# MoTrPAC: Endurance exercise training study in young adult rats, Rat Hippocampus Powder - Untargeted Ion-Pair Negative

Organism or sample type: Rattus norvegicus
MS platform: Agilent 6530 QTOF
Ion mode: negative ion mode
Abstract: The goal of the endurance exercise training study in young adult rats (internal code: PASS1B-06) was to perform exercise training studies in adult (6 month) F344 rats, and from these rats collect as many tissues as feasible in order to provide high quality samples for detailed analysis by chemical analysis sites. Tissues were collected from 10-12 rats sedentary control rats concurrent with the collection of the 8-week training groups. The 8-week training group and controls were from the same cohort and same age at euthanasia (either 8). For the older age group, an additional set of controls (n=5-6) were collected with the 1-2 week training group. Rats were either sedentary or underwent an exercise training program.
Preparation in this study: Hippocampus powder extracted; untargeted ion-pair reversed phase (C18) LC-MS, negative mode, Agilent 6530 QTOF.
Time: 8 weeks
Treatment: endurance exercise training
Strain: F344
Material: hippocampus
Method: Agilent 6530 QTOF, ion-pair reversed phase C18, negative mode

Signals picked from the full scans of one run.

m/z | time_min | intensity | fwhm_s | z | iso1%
980.017 | 7.80 | 2.8e5 | 4 | 1 | 22
982.991 | 7.80 | 1.2e5 | 3 | 1 | 19
955.972 | 7.80 | 1.8e4 | 4 | 1 | 25
1051.948 | 7.80 | 1.4e4 | 3 | 1 | 41
1037.933 | 7.80 | 7.3e3 | 4 | 1 | 33
1089.994 | 7.80 | 5.2e3 | 5 | - | -
1062.021 | 7.80 | 4.3e3 | 6 | - | -
605.040 | 7.85 | 5.5e3 | 8 | 1 | 27
702.133 | 7.85 | 4.5e3 | 5 | 1 | 30
493.027 | 7.86 | 2.1e4 | 7 | 1 | 14
583.058 | 7.86 | 1.9e4 | 7 | 1 | 20
515.009 | 7.86 | 6.2e3 | 7 | 1 | 17
647.065 | 7.88 | 1.6e5 | 7 | 1 | 22
669.047 | 7.88 | 2.1e4 | 7 | 1 | 24
971.099 | 7.88 | 1.7e4 | 5 | 1 | 35
323.029 | 7.88 | 1.6e4 | 8 | 1 | 11
839.043 | 7.88 | 6.8e3 | 7 | 1 | 39
754.024 | 7.88 | 5.7e3 | 6 | - | -
345.011 | 7.88 | 5.4e3 | 7 | - | -
929.077 | 7.88 | 5.3e3 | 6 | 1 | 46
420.998 | 7.88 | 5.3e3 | 7 | - | -
861.025 | 7.88 | 4.3e3 | 6 | 1 | 39
993.082 | 7.90 | 1.5e4 | 6 | 1 | 37
1015.064 | 7.90 | 9.8e3 | 6 | 1 | 34
408.006 | 7.90 | 6.5e3 | 7 | 1 | 15
951.059 | 7.90 | 4.4e3 | 7 | 1 | 25
422.954 | 7.90 | 4.3e3 | 8 | - | -
1034.060 | 7.98 | 6.2e3 | 7 | 1 | 34
686.039 | 8.00 | 3.3e4 | 9 | 1 | 22
671.029 | 8.00 | 3.2e4 | 6 | 1 | 29
622.037 | 8.00 | 4.7e3 | 6 | 1 | 32
607.028 | 8.00 | 4.5e3 | 6 | 1 | 33
1049.071 | 8.00 | 4.3e3 | 6 | 1 | 64
1073.080 | 8.01 | 5.0e4 | 5 | 1 | 38
695.038 | 8.01 | 3.9e4 | 6 | - | -
979.948 | 8.01 | 3.4e4 | 8 | 1 | 24
1058.070 | 8.01 | 2.0e4 | 6 | 1 | 40
732.029 | 8.01 | 1.4e4 | 6 | 1 | 25
1080.051 | 8.01 | 1.4e4 | 6 | 1 | 45
347.016 | 8.01 | 1.1e4 | 6 | 1 | 19
1102.031 | 8.01 | 7.4e3 | 6 | 1 | 49
717.018 | 8.01 | 4.8e3 | 6 | 1 | 30
817.000 | 8.01 | 4.4e3 | 6 | 1 | 40
710.048 | 8.03 | 1.2e5 | 5 | 1 | 25
725.058 | 8.03 | 1.1e5 | 5 | - | -
1088.090 | 8.03 | 3.5e4 | 5 | 1 | 42
1095.061 | 8.03 | 2.8e4 | 6 | 1 | 46
747.038 | 8.03 | 2.3e4 | 5 | - | -
362.025 | 8.03 | 1.9e4 | 5 | 1 | 16
1117.041 | 8.03 | 1.5e4 | 6 | 1 | 42
1111.070 | 8.03 | 9.2e3 | 5 | - | -
727.063 | 8.03 | 7.3e3 | 5 | 1 | 18
146.966 | 8.13 | 9.3e3 | 23 | - | -
982.991 | 8.35 | 1.4e4 | 25 | - | -
61.989 | 8.41 | 4.2e3 | 15 | - | -
431.034 | 8.48 | 1.4e4 | 15 | - | -
510.062 | 8.48 | 5.8e3 | 15 | - | -
565.167 | 8.53 | 2.7e4 | 8 | 1 | 26
59.960 | 8.53 | 8.2e3 | 6 | - | -
1055.200 | 8.53 | 5.9e3 | 8 | - | -
587.149 | 8.53 | 4.3e3 | 8 | 1 | 38
693.120 | 8.55 | 1.8e6 | 8 | 1 | 25
1040.184 | 8.55 | 7.7e5 | 8 | 1 | 43
346.056 | 8.55 | 1.4e5 | 10 | 1 | 14
445.982 | 8.55 | 2.2e4 | 9 | 1 | 25
428.059 | 8.55 | 1.7e4 | 12 | 1 | 16
708.137 | 8.55 | 8.5e3 | 8 | - | -
59.907 | 8.55 | 4.1e3 | 6 | - | -
1062.666 | 8.56 | 7.8e3 | 11 | - | -
791.088 | 8.56 | 6.0e3 | 12 | 1 | 35
1062.164 | 8.58 | 1.5e5 | 11 | 1 | 39
715.101 | 8.58 | 8.6e4 | 12 | 1 | 26
409.052 | 8.58 | 6.8e3 | 11 | 1 | 22
1073.156 | 8.58 | 6.3e3 | 11 | 2 | 93
444.030 | 8.58 | 5.3e3 | 12 | 1 | 20
1084.146 | 8.60 | 4.0e4 | 13 | 1 | 37
1078.134 | 8.60 | 8.8e3 | 12 | 1 | 54
450.041 | 8.60 | 4.2e3 | 16 | 1 | 29
737.083 | 8.63 | 7.0e3 | 13 | 1 | 33
546.065 | 8.63 | 6.2e3 | 6 | 1 | 30
813.073 | 8.63 | 4.8e3 | 14 | - | -
800.079 | 8.65 | 1.1e4 | 9 | 1 | 25
1169.123 | 8.65 | 6.2e3 | 8 | 1 | 42
146.966 | 8.71 | 9.2e3 | 22 | - | -
61.989 | 8.80 | 4.8e3 | 24 | - | -
506.156 | 8.98 | 8.0e3 | 6 | 1 | 22
958.208 | 9.00 | 1.4e4 | 12 | 1 | 41
655.109 | 9.00 | 1.4e4 | 12 | 1 | 25
980.188 | 9.00 | 8.0e3 | 10 | 1 | 46
649.095 | 9.00 | 6.1e3 | 13 | 1 | 29
940.199 | 9.00 | 5.9e3 | 5 | 1 | 48
306.077 | 9.00 | 5.1e3 | 6 | - | -
633.127 | 9.01 | 7.5e4 | 11 | 1 | 25
611.146 | 9.05 | 9.3e5 | 9 | 1 | 29
711.070 | 9.06 | 6.0e3 | 10 | - | -
554.123 | 9.11 | 4.3e3 | 7 | 1 | 37
1038.021 | 9.16 | 4.7e3 | 8 | 1 | 27
822.180 | 9.21 | 1.1e4 | 7 | 1 | 34
844.163 | 9.21 | 6.2e3 | 8 | 1 | 35
536.068 | 9.21 | 5.8e3 | 8 | 1 | 30
846.158 | 9.28 | 1.0e4 | 4 | 1 | 27
824.176 | 9.28 | 4.8e3 | 6 | 1 | 40
613.140 | 9.29 | 1.2e5 | 6 | 1 | 26
698.117 | 9.29 | 1.1e4 | 5 | 1 | 20
837.086 | 9.29 | 6.7e3 | 5 | 1 | 34
635.122 | 9.29 | 6.7e3 | 6 | 1 | 24
146.966 | 9.29 | 6.6e3 | 5 | - | -
815.106 | 9.29 | 4.7e3 | 5 | - | -
626.052 | 9.31 | 8.7e3 | 5 | 1 | 22
798.065 | 9.31 | 4.8e3 | 5 | 1 | 37
689.046 | 9.31 | 4.7e3 | 4 | 1 | 23
604.070 | 9.33 | 8.3e4 | 6 | 1 | 23
587.030 | 9.33 | 2.0e4 | 8 | 1 | 19
1192.106 | 9.33 | 1.2e4 | 5 | 1 | 40
599.194 | 9.33 | 7.1e3 | 5 | - | -
565.048 | 9.34 | 2.2e5 | 9 | 1 | 17
1170.124 | 9.34 | 2.0e4 | 5 | 1 | 46
1153.084 | 9.34 | 1.2e4 | 5 | 1 | 40
1179.193 | 9.34 | 5.9e3 | 5 | 1 | 48
1175.067 | 9.34 | 5.5e3 | 8 | 1 | 33
1131.102 | 9.36 | 3.0e4 | 6 | 1 | 37
1172.129 | 9.38 | 5.4e4 | 6 | 1 | 39
1194.110 | 9.38 | 1.9e4 | 7 | 1 | 35
784.060 | 9.38 | 9.4e3 | 8 | - | -
801.100 | 9.38 | 5.2e3 | 6 | 1 | 35
606.075 | 9.39 | 4.6e5 | 7 | 1 | 20
803.104 | 9.41 | 3.2e4 | 8 | 1 | 29
628.056 | 9.41 | 2.3e4 | 10 | 1 | 21
762.078 | 9.41 | 1.4e4 | 8 | 1 | 26
643.117 | 9.41 | 4.6e3 | 7 | 1 | 32
1095.043 | 9.43 | 4.3e3 | 14 | 1 | 37
825.086 | 9.44 | 1.6e4 | 10 | 1 | 25
535.038 | 9.44 | 5.3e3 | 6 | 1 | 20
302.100 | 9.49 | 4.6e3 | 6 | - | -
1022.110 | 9.51 | 4.5e3 | 14 | 1 | 49
371.071 | 9.53 | 6.3e4 | 9 | 1 | 16
785.104 | 9.53 | 1.1e4 | 6 | 1 | 30
393.053 | 9.53 | 1.0e4 | 7 | 1 | 17
562.084 | 9.53 | 8.2e3 | 11 | 1 | 27
568.101 | 9.54 | 4.4e4 | 7 | 1 | 20
588.075 | 9.54 | 2.4e4 | 8 | 1 | 20
787.112 | 9.54 | 1.8e4 | 6 | 1 | 28
590.082 | 9.54 | 1.7e4 | 6 | 1 | 18
765.130 | 9.54 | 1.6e4 | 5 | 1 | 30
809.094 | 9.54 | 9.1e3 | 5 | 1 | 29
1006.123 | 9.54 | 8.5e3 | 5 | 1 | 42
781.096 | 9.54 | 7.0e3 | 6 | 1 | 22
984.142 | 9.54 | 6.2e3 | 4 | 1 | 30
584.069 | 9.54 | 5.8e3 | 7 | 1 | 30
807.086 | 9.54 | 5.8e3 | 6 | 1 | 28
1004.115 | 9.54 | 4.2e3 | 6 | 1 | 48
174.041 | 9.56 | 2.6e4 | 8 | 1 | 7
686.123 | 9.56 | 6.9e3 | 8 | 1 | 32
755.094 | 9.61 | 7.4e3 | 5 | 1 | 27
777.075 | 9.61 | 4.8e3 | 4 | - | -
558.064 | 9.64 | 1.3e5 | 8 | 1 | 17
580.046 | 9.64 | 1.1e4 | 7 | 1 | 16
1117.133 | 9.64 | 1.0e4 | 5 | 1 | 49
1139.115 | 9.64 | 9.9e3 | 5 | 1 | 46
643.042 | 9.64 | 6.4e3 | 8 | 1 | 28
1161.096 | 9.64 | 5.7e3 | 6 | 1 | 46
665.068 | 9.66 | 2.2e4 | 8 | 1 | 24
687.050 | 9.66 | 5.3e3 | 9 | 1 | 35
525.019 | 9.66 | 5.1e3 | 7 | - | -
788.067 | 9.66 | 4.6e3 | 6 | 1 | 42
382.101 | 9.66 | 4.5e3 | 6 | 1 | 22
1001.088 | 9.68 | 1.6e4 | 6 | 1 | 27
1023.069 | 9.68 | 9.4e3 | 6 | 1 | 40
1108.091 | 9.68 | 4.3e3 | 5 | 1 | 40
1045.053 | 9.68 | 4.3e3 | 7 | 1 | 22
442.017 | 9.71 | 1.6e4 | 7 | 1 | 16
885.040 | 9.71 | 1.0e4 | 6 | 1 | 25
907.023 | 9.71 | 7.9e3 | 6 | 1 | 28
846.019 | 9.73 | 5.3e3 | 5 | 1 | 32
1185.091 | 9.78 | 4.3e3 | 5 | 1 | 44
620.021 | 9.79 | 6.7e3 | 7 | 1 | 19
507.140 | 9.79 | 5.7e3 | 7 | 1 | 27
862.018 | 9.79 | 5.4e3 | 5 | 1 | 27
96.961 | 9.79 | 5.2e3 | 7 | - | -
742.069 | 9.81 | 5.6e4 | 7 | 1 | 28
840.036 | 9.81 | 1.8e4 | 5 | 1 | 26
764.053 | 9.81 | 4.7e3 | 7 | 1 | 42
605.108 | 9.81 | 4.3e3 | 5 | 1 | 28
784.067 | 9.83 | 1.1e4 | 4 | 1 | 36
762.085 | 9.83 | 9.9e3 | 5 | 1 | 28
194.928 | 9.83 | 4.5e3 | 8 | - | -
686.100 | 9.84 | 1.7e4 | 4 | 1 | 24
1124.063 | 9.84 | 5.6e3 | 4 | - | -
664.118 | 9.86 | 3.1e5 | 6 | 1 | 26
1026.095 | 9.86 | 1.4e4 | 5 | 1 | 35
1082.064 | 9.86 | 9.7e3 | 5 | 1 | 31
1004.112 | 9.88 | 3.6e4 | 6 | 1 | 33
1062.943 | 9.88 | 6.0e3 | 8 | 1 | 19
1040.961 | 9.89 | 2.6e4 | 6 | 1 | 25
700.966 | 9.89 | 1.9e4 | 7 | 1 | 17
1091.145 | 9.89 | 1.8e4 | 7 | 1 | 39
678.984 | 9.91 | 7.4e4 | 6 | 1 | 15
338.989 | 9.91 | 6.6e4 | 6 | 1 | 8
1106.012 | 9.91 | 3.0e4 | 6 | 1 | 25
1127.994 | 9.91 | 2.9e4 | 7 | 1 | 30
1149.977 | 9.91 | 7.6e3 | 8 | 1 | 33
1018.978 | 9.91 | 7.1e3 | 6 | 1 | 20
766.017 | 9.93 | 2.2e5 | 7 | 1 | 21
426.022 | 9.93 | 9.7e4 | 8 | 1 | 13
853.050 | 9.93 | 8.5e4 | 7 | 1 | 27
572.079 | 9.93 | 3.3e4 | 8 | 1 | 19
1193.044 | 9.93 | 2.9e4 | 6 | 1 | 35
708.995 | 9.93 | 6.4e3 | 6 | 1 | 20
999.108 | 9.93 | 4.5e3 | 8 | 1 | 43
787.999 | 9.94 | 2.5e4 | 9 | 1 | 21
796.027 | 9.94 | 1.3e4 | 6 | 1 | 26
660.973 | 9.96 | 1.0e4 | 5 | - | -
809.980 | 9.96 | 5.9e3 | 10 | 1 | 23
448.004 | 9.96 | 5.5e3 | 9 | 1 | 17
748.006 | 9.98 | 1.5e4 | 6 | 1 | 19
875.031 | 9.98 | 1.3e4 | 10 | 1 | 35
510.999 | 9.98 | 6.7e3 | 12 | 1 | 10
1109.984 | 9.98 | 4.6e3 | 6 | - | -
780.032 | 9.98 | 4.1e3 | 7 | - | -
1088.001 | 9.98 | 4.1e3 | 6 | 1 | 36
640.029 | 10.01 | 6.5e3 | 7 | 1 | 22
897.013 | 10.01 | 4.6e3 | 9 | 1 | 31
191.020 | 10.04 | 9.8e3 | 7 | 1 | 7
662.156 | 10.08 | 4.1e3 | 7 | 1 | 24
678.985 | 10.21 | 4.1e3 | 6 | 1 | 24
740.188 | 10.24 | 5.6e3 | 8 | 1 | 44
146.966 | 10.29 | 8.5e3 | 17 | - | -
422.088 | 10.29 | 4.7e3 | 6 | 1 | 19
615.140 | 10.39 | 9.3e3 | 5 | 1 | 26
593.158 | 10.39 | 5.3e3 | 5 | - | -
1021.174 | 10.39 | 5.3e3 | 6 | 1 | 61
695.102 | 10.39 | 4.7e3 | 8 | 1 | 27
941.213 | 10.39 | 4.2e3 | 5 | 1 | 34
629.157 | 10.41 | 2.7e5 | 6 | 1 | 27
607.175 | 10.41 | 2.4e5 | 5 | 1 | 27
303.084 | 10.41 | 2.4e5 | 5 | 1 | 12
955.229 | 10.41 | 8.9e4 | 5 | 1 | 40
651.139 | 10.41 | 5.6e4 | 6 | 1 | 29
977.211 | 10.41 | 5.2e4 | 6 | 1 | 40
285.073 | 10.41 | 4.1e4 | 5 | 1 | 12
999.193 | 10.41 | 1.6e4 | 6 | 1 | 43
673.121 | 10.41 | 1.3e4 | 8 | 1 | 33
325.066 | 10.41 | 1.3e4 | 6 | 1 | 17
645.125 | 10.41 | 9.0e3 | 6 | 1 | 23
971.197 | 10.41 | 7.3e3 | 6 | 1 | 50
993.179 | 10.41 | 5.0e3 | 6 | 1 | 42
1078.166 | 10.41 | 4.3e3 | 6 | 1 | 50
1013.178 | 10.46 | 4.6e3 | 5 | 1 | 56
766.157 | 10.48 | 6.9e3 | 5 | 1 | 31
1114.212 | 10.48 | 5.2e3 | 4 | 1 | 52
788.140 | 10.49 | 1.7e4 | 5 | 1 | 33
687.107 | 10.49 | 1.6e4 | 7 | 1 | 27
462.067 | 10.51 | 2.3e4 | 7 | 1 | 18
810.122 | 10.51 | 5.7e3 | 6 | 1 | 35
925.140 | 10.53 | 7.5e3 | 5 | 1 | 38
947.122 | 10.53 | 7.0e3 | 5 | 1 | 40
709.089 | 10.53 | 4.3e3 | 6 | 1 | 31
691.276 | 10.54 | 5.1e4 | 5 | 1 | 43
484.049 | 10.54 | 1.5e4 | 7 | 1 | 24
852.172 | 10.54 | 6.6e3 | 5 | 1 | 41
345.135 | 10.54 | 6.3e3 | 7 | 1 | 29
969.102 | 10.54 | 5.1e3 | 6 | 1 | 45
445.059 | 10.54 | 4.9e3 | 7 | 1 | 34
991.085 | 10.54 | 4.7e3 | 4 | - | -
408.130 | 10.56 | 1.2e4 | 8 | 1 | 27
713.258 | 10.56 | 6.9e3 | 5 | 1 | 49
430.112 | 10.56 | 5.8e3 | 8 | 1 | 22
427.137 | 10.58 | 5.2e3 | 7 | 1 | 29
579.027 | 10.63 | 2.7e4 | 7 | 1 | 19
601.009 | 10.64 | 7.0e3 | 6 | 1 | 23
622.990 | 10.64 | 4.1e3 | 7 | - | -
686.141 | 10.66 | 1.7e4 | 7 | 1 | 29
708.123 | 10.66 | 4.3e3 | 6 | - | -
146.966 | 10.68 | 1.1e4 | 13 | - | -
1013.191 | 10.71 | 6.4e3 | 7 | 1 | 43
784.149 | 10.73 | 3.1e4 | 7 | 1 | 34
991.209 | 10.73 | 1.3e4 | 7 | 1 | 49
806.131 | 10.73 | 8.6e3 | 7 | 1 | 37
707.077 | 10.79 | 5.7e3 | 6 | - | -
685.096 | 10.81 | 8.5e3 | 5 | 1 | 32
1028.147 | 10.81 | 4.6e3 | 5 | 1 | 38
663.114 | 10.83 | 2.0e4 | 5 | 1 | 32
320.063 | 10.83 | 1.4e4 | 6 | 1 | 15
1192.090 | 10.83 | 4.2e3 | 6 | 1 | 44
849.040 | 10.86 | 1.3e4 | 7 | 1 | 29
871.021 | 10.86 | 6.4e3 | 8 | 1 | 30
505.989 | 10.87 | 3.1e4 | 8 | 1 | 16
1012.983 | 10.87 | 6.5e3 | 5 | 1 | 37
1034.966 | 10.89 | 6.9e3 | 6 | 1 | 30
1056.949 | 10.89 | 4.2e3 | 7 | 1 | 28
527.971 | 10.91 | 9.1e3 | 8 | 1 | 17
652.047 | 10.96 | 7.7e3 | 7 | 1 | 26
146.966 | 11.09 | 7.6e3 | 19 | - | -
130.944 | 11.24 | 5.8e3 | 43 | - | -
1124.087 | 11.26 | 7.1e3 | 9 | 1 | 38
1071.176 | 11.27 | 8.3e4 | 7 | 1 | 43
1115.139 | 11.27 | 1.7e4 | 8 | 1 | 40
1137.121 | 11.27 | 9.0e3 | 8 | 1 | 47
1159.102 | 11.27 | 6.2e3 | 10 | 1 | 42
838.129 | 11.27 | 5.2e3 | 7 | 1 | 31
1093.157 | 11.29 | 3.8e4 | 8 | 1 | 41
326.193 | 11.29 | 1.4e4 | 31 | 1 | 22
124.984 | 11.31 | 1.0e4 | 41 | - | -
766.107 | 11.36 | 2.1e5 | 7 | 1 | 27
788.088 | 11.36 | 5.8e4 | 7 | 1 | 26
810.070 | 11.36 | 1.6e4 | 7 | 1 | 28
895.047 | 11.37 | 1.5e4 | 8 | 1 | 32
873.066 | 11.37 | 1.3e4 | 8 | 1 | 32
1065.001 | 11.37 | 6.8e3 | 7 | 1 | 46
1149.979 | 11.39 | 5.1e3 | 7 | 1 | 32
808.117 | 11.47 | 1.1e4 | 7 | 1 | 36
980.017 | 11.69 | 2.8e5 | 4 | 1 | 24
982.992 | 11.69 | 2.6e5 | 3 | 1 | 22
957.969 | 11.69 | 6.2e3 | 4 | - | -
1041.040 | 11.69 | 4.2e3 | 5 | - | -
402.297 | 11.91 | 7.8e3 | 10 | 1 | 23
399.323 | 11.91 | 7.1e3 | 9 | 1 | 33
473.218 | 13.47 | 7.2e4 | 6 | 1 | 34
59.015 | 13.47 | 1.7e4 | 7 | - | -
558.328 | 13.47 | 5.8e3 | 8 | 1 | 35
448.174 | 13.64 | 6.1e3 | 6 | - | -
537.344 | 13.75 | 5.9e3 | 7 | 1 | 30
542.334 | 13.77 | 3.0e5 | 6 | 1 | 30
539.359 | 13.77 | 2.6e5 | 7 | 1 | 37
61.989 | 13.77 | 1.1e5 | 10 | - | -
1019.702 | 13.77 | 1.4e4 | 5 | 1 | 66
515.314 | 13.77 | 5.5e3 | 6 | 1 | 30
621.362 | 13.77 | 4.8e3 | 7 | 1 | 41
141.017 | 13.77 | 4.8e3 | 7 | - | -
838.542 | 13.77 | 4.4e3 | 8 | 1 | 75
146.965 | 13.79 | 1.2e4 | 71 | - | -
1081.700 | 14.17 | 4.5e3 | 31 | - | -
996.723 | 14.22 | 4.6e3 | 31 | - | -
911.746 | 14.28 | 4.3e3 | 31 | - | -
980.001 | 14.32 | 2.3e4 | 42 | 1 | 29
470.253 | 14.32 | 1.3e4 | 27 | 1 | 35
529.343 | 14.35 | 5.1e3 | 7 | 1 | 36
265.142 | 14.37 | 1.1e4 | 5 | - | -
471.251 | 14.38 | 4.6e3 | 12 | - | -
982.976 | 14.42 | 1.8e4 | 42 | - | -
297.147 | 14.43 | 3.8e4 | 9 | 1 | 17
561.346 | 14.43 | 1.5e4 | 9 | 1 | 30
637.050 | 14.43 | 5.3e3 | 10 | 1 | 30
467.100 | 14.43 | 5.1e3 | 10 | 1 | 23
722.027 | 14.43 | 4.9e3 | 10 | - | -
382.123 | 14.45 | 7.8e3 | 9 | 1 | 23
552.074 | 14.45 | 5.2e3 | 11 | 1 | 19
807.003 | 14.45 | 4.2e3 | 12 | 1 | 31
389.303 | 14.50 | 4.2e3 | 39 | - | -
741.793 | 14.50 | 4.2e3 | 18 | - | -
481.292 | 14.60 | 8.7e3 | 5 | 1 | 25
566.094 | 14.60 | 8.2e3 | 10 | - | -
736.047 | 14.60 | 6.5e3 | 10 | - | -
821.024 | 14.60 | 5.1e3 | 11 | - | -
906.000 | 14.60 | 4.9e3 | 11 | 1 | 35
572.301 | 14.60 | 4.4e3 | 28 | 1 | 51
397.145 | 14.62 | 4.2e3 | 10 | - | -
227.198 | 14.62 | 4.1e3 | 6 | - | -
651.071 | 14.63 | 7.5e3 | 11 | 1 | 22
311.165 | 14.65 | 1.0e5 | 10 | 1 | 21
953.437 | 14.65 | 5.9e3 | 10 | 1 | 50
575.368 | 14.67 | 3.6e4 | 10 | 1 | 37
421.223 | 14.67 | 2.0e4 | 6 | 1 | 20
396.142 | 14.67 | 2.0e4 | 10 | - | -
481.118 | 14.67 | 9.8e3 | 11 | 1 | 21
301.163 | 14.67 | 7.3e3 | 7 | - | -
393.168 | 14.67 | 6.3e3 | 10 | - | -
623.337 | 14.67 | 5.5e3 | 8 | 1 | 43
931.456 | 14.67 | 4.7e3 | 9 | 1 | 53
645.318 | 14.68 | 5.8e3 | 9 | 1 | 60
983.986 | 14.68 | 4.6e3 | 42 | - | -
808.587 | 14.70 | 7.8e3 | 22 | 1 | 64
734.405 | 14.70 | 4.3e3 | 5 | 1 | 37
643.283 | 14.72 | 1.6e4 | 6 | 1 | 35
481.253 | 14.72 | 4.2e3 | 7 | 1 | 35
701.286 | 14.73 | 1.9e4 | 6 | 1 | 44
789.237 | 14.73 | 1.5e4 | 6 | 1 | 41
874.214 | 14.73 | 9.8e3 | 6 | 1 | 32
644.286 | 14.73 | 4.4e3 | 12 | - | -
619.284 | 14.75 | 2.8e5 | 6 | 1 | 33
704.261 | 14.75 | 4.3e4 | 6 | 1 | 35
959.190 | 14.75 | 6.4e3 | 10 | 1 | 41
1188.552 | 14.75 | 5.4e3 | 4 | 1 | 67
1044.167 | 14.75 | 4.7e3 | 10 | 1 | 44
783.289 | 14.75 | 4.2e3 | 5 | 1 | 32
569.267 | 14.77 | 2.6e4 | 4 | 1 | 26
653.240 | 14.77 | 1.9e4 | 4 | - | -
590.244 | 14.77 | 6.2e3 | 4 | 1 | 29
606.287 | 14.83 | 1.1e4 | 8 | - | -
868.516 | 14.87 | 6.9e3 | 4 | 1 | 51
61.985 | 14.93 | 5.1e4 | 6 | - | -
124.976 | 14.93 | 7.4e3 | 7 | - | -
606.277 | 14.97 | 1.8e4 | 9 | 1 | 34
684.298 | 14.97 | 4.9e3 | 9 | - | -
690.298 | 15.00 | 9.6e3 | 6 | - | -
655.421 | 15.00 | 5.8e3 | 6 | 1 | 55
570.287 | 15.00 | 4.5e3 | 7 | - | -
980.016 | 15.03 | 2.2e4 | 8 | 1 | 23
718.417 | 15.03 | 1.5e4 | 6 | 1 | 46
578.345 | 15.03 | 6.0e3 | 8 | 1 | 42
